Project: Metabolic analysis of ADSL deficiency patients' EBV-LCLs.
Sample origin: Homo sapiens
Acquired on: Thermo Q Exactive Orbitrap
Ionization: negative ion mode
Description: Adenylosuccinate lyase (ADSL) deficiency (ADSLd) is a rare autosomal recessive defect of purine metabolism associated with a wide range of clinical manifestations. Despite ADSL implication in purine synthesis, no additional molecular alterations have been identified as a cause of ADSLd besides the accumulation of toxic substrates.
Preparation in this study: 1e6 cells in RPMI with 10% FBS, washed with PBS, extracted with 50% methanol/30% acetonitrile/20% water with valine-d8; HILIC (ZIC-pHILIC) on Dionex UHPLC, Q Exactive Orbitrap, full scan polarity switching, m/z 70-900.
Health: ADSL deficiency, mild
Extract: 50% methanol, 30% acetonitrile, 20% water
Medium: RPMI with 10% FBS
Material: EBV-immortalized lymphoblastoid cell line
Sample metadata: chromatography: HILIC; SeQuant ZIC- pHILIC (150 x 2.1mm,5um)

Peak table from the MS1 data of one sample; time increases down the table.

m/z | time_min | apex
473.861 | 18.14 | 2.1e5
228.895 | 18.14 | 1.8e5
334.923 | 18.14 | 1.7e5
191.950 | 18.14 | 1.4e5
482.873 | 18.14 | 1.4e5
372.894 | 18.14 | 1.3e5
184.993 | 18.14 | 7.3e4
188.913 | 18.14 | 5.5e4
83.726 | 18.14 | 5.2e4
291.896 | 18.16 | 4.0e5
397.861 | 18.16 | 2.9e5
162.983 | 18.16 | 2.8e5
164.978 | 18.16 | 2.4e5
620.784 | 18.16 | 1.9e5
142.982 | 18.16 | 1.5e5
306.922 | 18.16 | 7.0e4
184.942 | 18.16 | 6.4e4
122.954 | 18.16 | 5.9e4
73.030 | 18.18 | 4.7e5
734.736 | 18.18 | 3.2e5
668.764 | 18.18 | 1.9e5
166.950 | 18.18 | 1.9e5
461.837 | 18.18 | 1.6e5
100.002 | 18.18 | 1.3e5
180.926 | 18.18 | 1.3e5
144.981 | 18.18 | 1.1e5
478.843 | 18.18 | 1.1e5
363.860 | 18.21 | 3.6e5
456.860 | 18.21 | 3.2e5
584.807 | 18.21 | 1.7e5
386.873 | 18.21 | 1.0e5
394.862 | 18.23 | 5.0e5
383.857 | 18.23 | 1.9e5
458.832 | 18.23 | 1.8e5
302.891 | 18.23 | 1.7e5
524.806 | 18.23 | 1.6e5
184.960 | 18.23 | 1.6e5
856.675 | 18.23 | 1.4e5
378.866 | 18.23 | 1.4e5
359.871 | 18.23 | 1.1e5
372.878 | 18.25 | 5.8e5
328.889 | 18.25 | 4.8e5
272.901 | 18.25 | 3.4e5
206.929 | 18.25 | 3.3e5
644.746 | 18.25 | 2.5e5
578.774 | 18.25 | 2.0e5
750.710 | 18.25 | 1.5e5
269.901 | 18.25 | 1.1e5
405.850 | 18.25 | 9.8e4
622.763 | 18.25 | 9.6e4
472.809 | 18.27 | 4.5e5
538.781 | 18.27 | 4.4e5
284.899 | 18.27 | 4.3e5
516.799 | 18.27 | 3.8e5
141.974 | 18.27 | 3.2e5
166.936 | 18.27 | 2.5e5
100.983 | 18.27 | 2.2e5
424.830 | 18.27 | 1.8e5
312.895 | 18.27 | 1.7e5
290.894 | 18.27 | 1.6e5
371.847 | 18.27 | 1.4e5
344.853 | 18.27 | 1.3e5
220.945 | 18.27 | 1.0e5
494.817 | 18.27 | 9.6e4
286.917 | 18.27 | 8.9e4
218.927 | 18.27 | 8.0e4
266.914 | 18.29 | 4.8e5
388.853 | 18.29 | 4.8e5
410.835 | 18.29 | 3.3e5
368.842 | 18.29 | 2.4e5
532.774 | 18.29 | 2.4e5
161.958 | 18.29 | 2.2e5
554.755 | 18.29 | 2.2e5
278.882 | 18.29 | 2.0e5
472.835 | 18.29 | 1.8e5
187.934 | 18.29 | 1.6e5
180.952 | 18.29 | 1.4e5
594.748 | 18.29 | 1.3e5
125.899 | 18.29 | 1.2e5
293.899 | 18.29 | 1.0e5
203.929 | 18.29 | 9.8e4
660.720 | 18.29 | 9.6e4
390.851 | 18.29 | 7.3e4
391.842 | 18.29 | 6.8e4
224.922 | 18.29 | 6.8e4
244.932 | 18.31 | 4.6e5
344.863 | 18.31 | 2.4e5
488.783 | 18.31 | 1.9e5
174.918 | 18.31 | 1.2e5
280.882 | 18.31 | 6.7e4
654.711 | 18.31 | 6.5e4
238.889 | 18.33 | 4.7e5
306.868 | 18.33 | 2.8e5
548.748 | 18.33 | 1.9e5
570.729 | 18.33 | 1.8e5
488.809 | 18.33 | 1.7e5
240.890 | 18.33 | 1.5e5
450.789 | 18.33 | 1.5e5
288.875 | 18.33 | 1.4e5
163.937 | 18.33 | 1.4e5
198.963 | 18.33 | 1.2e5
510.791 | 18.33 | 8.9e4
328.868 | 18.33 | 7.1e4
404.827 | 18.35 | 5.4e5
426.809 | 18.35 | 2.9e5
184.947 | 18.35 | 1.8e5
384.817 | 18.35 | 1.7e5
366.870 | 18.35 | 1.4e5
222.903 | 18.35 | 1.4e5
360.837 | 18.35 | 1.3e5
158.950 | 18.35 | 1.1e5
160.956 | 18.35 | 1.0e5
360.827 | 18.35 | 9.7e4
586.703 | 18.35 | 7.3e4
240.896 | 18.35 | 4.8e4
464.764 | 18.38 | 4.1e5
238.898 | 18.38 | 3.5e5
442.784 | 18.38 | 2.5e5
504.783 | 18.38 | 2.0e5
564.721 | 18.38 | 1.6e5
116.955 | 18.38 | 1.6e5
134.970 | 18.38 | 1.4e5
466.762 | 18.38 | 1.3e5
504.757 | 18.38 | 1.2e5
406.825 | 18.38 | 1.2e5
444.781 | 18.38 | 9.8e4
384.843 | 18.38 | 8.7e4
526.764 | 18.38 | 8.2e4
604.739 | 18.38 | 7.9e4
602.677 | 18.38 | 7.5e4
626.721 | 18.38 | 7.4e4
216.931 | 18.38 | 6.9e4
520.730 | 18.38 | 6.6e4
278.852 | 18.40 | 5.6e5
398.792 | 18.40 | 5.0e5
97.984 | 18.40 | 5.0e5
322.842 | 18.40 | 3.3e5
480.738 | 18.40 | 3.2e5
123.981 | 18.40 | 2.2e5
422.798 | 18.40 | 2.0e5
520.757 | 18.40 | 1.7e5
496.712 | 18.40 | 1.3e5
482.737 | 18.40 | 1.2e5
400.791 | 18.40 | 1.1e5
542.739 | 18.40 | 1.0e5
256.864 | 18.40 | 1.0e5
256.870 | 18.40 | 8.1e4
130.975 | 18.40 | 7.5e4
112.962 | 18.40 | 6.3e4
506.781 | 18.40 | 6.3e4
115.004 | 18.40 | 5.4e4
420.801 | 18.42 | 6.0e5
292.828 | 18.42 | 6.0e5
100.965 | 18.42 | 3.4e5
338.816 | 18.42 | 3.3e5
436.775 | 18.42 | 3.0e5
414.766 | 18.42 | 2.6e5
119.002 | 18.42 | 2.6e5
74.968 | 18.42 | 2.5e5
382.845 | 18.42 | 2.4e5
360.798 | 18.42 | 2.3e5
218.914 | 18.42 | 2.2e5
374.774 | 18.42 | 2.0e5
300.860 | 18.42 | 1.9e5
458.758 | 18.42 | 1.8e5
183.965 | 18.42 | 1.4e5
242.895 | 18.42 | 1.1e5
580.695 | 18.42 | 1.0e5
98.948 | 18.42 | 6.7e4
202.946 | 18.42 | 6.4e4
566.719 | 18.42 | 5.7e4
498.711 | 18.42 | 5.5e4
482.801 | 18.42 | 5.4e4
254.863 | 18.44 | 4.2e5
254.872 | 18.44 | 4.0e5
172.926 | 18.44 | 3.3e5
156.914 | 18.44 | 3.0e5
398.818 | 18.44 | 2.8e5
177.931 | 18.44 | 2.3e5
144.955 | 18.44 | 2.1e5
294.826 | 18.44 | 1.9e5
196.926 | 18.44 | 1.4e5
134.926 | 18.44 | 1.4e5
196.906 | 18.44 | 1.3e5
210.882 | 18.44 | 1.2e5
376.801 | 18.44 | 9.4e4
400.817 | 18.44 | 9.2e4
376.772 | 18.44 | 8.5e4
416.764 | 18.44 | 8.2e4
620.713 | 18.44 | 8.2e4
194.949 | 18.44 | 8.1e4
114.980 | 18.44 | 8.0e4
474.731 | 18.44 | 7.4e4
522.755 | 18.44 | 7.4e4
642.695 | 18.44 | 6.3e4
272.838 | 18.44 | 6.1e4
558.712 | 18.44 | 5.8e4
100.004 | 18.44 | 5.1e4
232.905 | 18.44 | 4.9e4
91.040 | 18.46 | 4.2e5
156.940 | 18.46 | 2.1e5
182.911 | 18.46 | 1.6e5
240.858 | 18.46 | 1.3e5
190.892 | 18.46 | 1.3e5
438.773 | 18.46 | 1.2e5
284.886 | 18.46 | 1.2e5
376.812 | 18.46 | 8.3e4
144.067 | 18.46 | 8.2e4
116.965 | 18.46 | 7.1e4
224.884 | 18.46 | 7.1e4
277.857 | 18.46 | 7.0e4
158.970 | 18.46 | 6.6e4
460.755 | 18.46 | 5.9e4
294.856 | 18.46 | 5.7e4
360.863 | 18.48 | 8.5e4
95.988 | 18.48 | 4.8e4
99.009 | 18.50 | 7.4e4
338.845 | 18.50 | 4.8e4
100.975 | 18.50 | 4.8e4
72.009 | 18.52 | 5.7e4
108.046 | 18.52 | 4.9e4
123.902 | 18.55 | 4.4e5
73.030 | 18.55 | 4.2e5
125.900 | 18.55 | 1.4e5
117.955 | 18.55 | 6.1e4
94.983 | 18.61 | 8.1e4
278.882 | 18.63 | 6.7e4
114.938 | 18.63 | 4.8e4
432.816 | 18.65 | 1.9e5
350.871 | 18.65 | 1.8e5
344.853 | 18.65 | 7.8e4
472.809 | 18.65 | 6.5e4
176.817 | 18.65 | 5.5e4
538.781 | 18.65 | 5.0e4
410.825 | 18.69 | 7.1e4
416.843 | 18.71 | 2.1e5
123.946 | 18.71 | 7.7e4
522.807 | 18.74 | 5.4e4
160.849 | 18.74 | 4.9e4
405.847 | 18.76 | 4.9e4
101.981 | 18.78 | 9.0e4
408.856 | 18.78 | 7.7e4
355.874 | 18.78 | 6.5e4
352.865 | 18.78 | 5.8e4
456.835 | 18.80 | 5.6e4
80.012 | 18.82 | 6.1e5
440.861 | 18.82 | 9.3e4
130.964 | 18.82 | 5.5e4
347.886 | 18.86 | 7.5e4
367.883 | 18.88 | 5.9e4
100.990 | 18.88 | 4.9e4
334.897 | 18.93 | 2.9e5
134.986 | 18.93 | 9.1e4
506.833 | 18.93 | 6.1e4
114.938 | 18.93 | 5.5e4
400.869 | 18.95 | 2.7e5
312.915 | 18.95 | 1.2e5
158.944 | 18.95 | 9.6e4
180.958 | 18.95 | 8.8e4
125.900 | 19.03 | 1.1e5
78.959 | 19.03 | 1.1e5
364.874 | 19.10 | 8.1e4
129.056 | 19.12 | 3.7e5
344.878 | 19.12 | 1.1e5
320.875 | 19.12 | 5.0e4
125.900 | 19.16 | 1.0e5
200.933 | 19.16 | 5.6e4
330.881 | 19.18 | 5.2e4
146.966 | 19.20 | 3.3e5
500.815 | 19.20 | 8.3e4
264.909 | 19.20 | 7.9e4
222.915 | 19.22 | 3.3e5
291.896 | 19.22 | 1.1e5
224.916 | 19.22 | 9.9e4
311.892 | 19.22 | 8.9e4
397.860 | 19.22 | 7.0e4
246.930 | 19.22 | 6.0e4
370.873 | 19.22 | 6.0e4
262.908 | 19.29 | 2.2e5
272.884 | 19.29 | 7.7e4
114.938 | 19.37 | 6.8e4
99.009 | 19.37 | 6.6e4
115.004 | 19.44 | 5.9e4
125.900 | 19.46 | 1.1e5
85.030 | 19.48 | 2.9e5
125.900 | 19.63 | 1.0e5
195.906 | 19.65 | 2.0e5
192.911 | 19.65 | 6.2e4
308.883 | 19.67 | 7.7e4
200.958 | 19.67 | 7.7e4
114.938 | 19.67 | 6.7e4
99.009 | 19.69 | 5.5e4
117.929 | 19.71 | 1.4e5
196.903 | 19.71 | 4.8e4
346.846 | 19.78 | 4.8e4
125.900 | 19.80 | 1.2e5
196.936 | 19.82 | 9.0e4
99.009 | 19.82 | 6.3e4
114.938 | 19.82 | 5.9e4
341.869 | 19.86 | 6.3e4
125.900 | 19.88 | 1.1e5
255.901 | 19.91 | 5.9e4
194.952 | 19.93 | 4.8e4
114.938 | 19.97 | 7.4e4
99.009 | 20.01 | 5.9e4
114.934 | 20.05 | 5.3e4
143.916 | 20.08 | 3.5e5
123.946 | 20.08 | 1.0e5
144.916 | 20.08 | 5.6e4
125.900 | 20.12 | 1.2e5
172.970 | 20.16 | 1.2e5
122.994 | 20.18 | 5.4e4
114.938 | 20.20 | 7.3e4
152.927 | 20.25 | 5.8e4
74.994 | 20.29 | 1.9e5
125.900 | 20.31 | 9.9e4
266.929 | 20.31 | 5.3e4
125.900 | 20.37 | 9.5e4
101.024 | 20.44 | 3.4e5
120.972 | 20.46 | 3.4e5
147.030 | 20.48 | 1.5e5
187.098 | 20.48 | 6.3e4
125.900 | 20.50 | 1.1e5
118.009 | 20.52 | 7.3e4
235.905 | 20.52 | 5.1e4
123.902 | 20.54 | 3.3e5
187.061 | 20.54 | 6.6e4
111.009 | 20.54 | 5.0e4
102.020 | 20.54 | 4.9e4
114.952 | 20.59 | 7.0e4
156.943 | 20.61 | 6.4e5
85.030 | 20.61 | 3.1e5
99.009 | 20.63 | 6.2e4
175.061 | 20.65 | 1.5e5
193.072 | 20.67 | 1.2e5
191.056 | 20.67 | 7.0e4
189.077 | 20.67 | 5.3e4
256.891 | 20.69 | 7.0e4
262.145 | 20.69 | 5.1e4
134.961 | 20.71 | 3.0e5
123.902 | 20.73 | 3.9e5
191.020 | 20.73 | 2.1e5
125.900 | 20.73 | 1.4e5
114.938 | 20.73 | 8.3e4
133.014 | 20.73 | 5.4e4
99.009 | 20.73 | 5.0e4
123.947 | 20.76 | 1.1e5
164.939 | 20.76 | 5.5e4
134.961 | 20.80 | 3.0e5
178.951 | 20.80 | 4.8e4
288.887 | 20.84 | 1.0e5
118.051 | 20.86 | 5.2e4
114.938 | 20.88 | 8.0e4
156.943 | 20.91 | 5.9e5
361.865 | 20.95 | 6.1e4
192.911 | 21.05 | 5.6e4
123.902 | 21.08 | 3.6e5
125.900 | 21.12 | 1.4e5
190.016 | 21.12 | 6.1e4
200.986 | 21.14 | 7.0e4
272.884 | 21.16 | 7.6e4
99.009 | 21.16 | 6.4e4
99.926 | 21.20 | 1.8e5
195.906 | 21.20 | 1.7e5
330.881 | 21.22 | 5.1e4
219.142 | 21.27 | 4.9e4
125.900 | 21.29 | 1.7e5
123.902 | 21.41 | 5.2e5
80.917 | 21.41 | 4.0e5
78.919 | 21.44 | 3.4e5
337.907 | 21.65 | 7.8e4
80.917 | 21.67 | 3.8e5
125.900 | 21.67 | 2.1e5
171.969 | 21.71 | 5.0e4
219.210 | 21.73 | 5.3e4
101.024 | 21.76 | 2.9e5
115.040 | 21.78 | 4.5e5
116.929 | 21.82 | 5.6e5
123.902 | 21.86 | 6.0e5
101.024 | 21.86 | 2.9e5
125.900 | 21.88 | 2.0e5
78.919 | 22.05 | 2.8e5
114.936 | 22.10 | 1.2e5
434.844 | 22.10 | 1.0e5
76.970 | 22.16 | 1.7e5
129.056 | 22.20 | 3.8e5
125.900 | 22.24 | 2.0e5
311.892 | 22.29 | 8.9e4
107.934 | 22.33 | 4.3e5
123.902 | 22.35 | 5.5e5
114.936 | 22.46 | 8.4e4
397.860 | 22.54 | 7.7e4
116.929 | 22.57 | 4.2e5
114.936 | 22.61 | 7.9e4
85.030 | 22.63 | 3.2e5
101.024 | 22.63 | 2.8e5
118.918 | 22.63 | 8.1e4
344.878 | 22.65 | 8.9e4
125.900 | 22.78 | 2.1e5
78.919 | 22.82 | 2.6e5
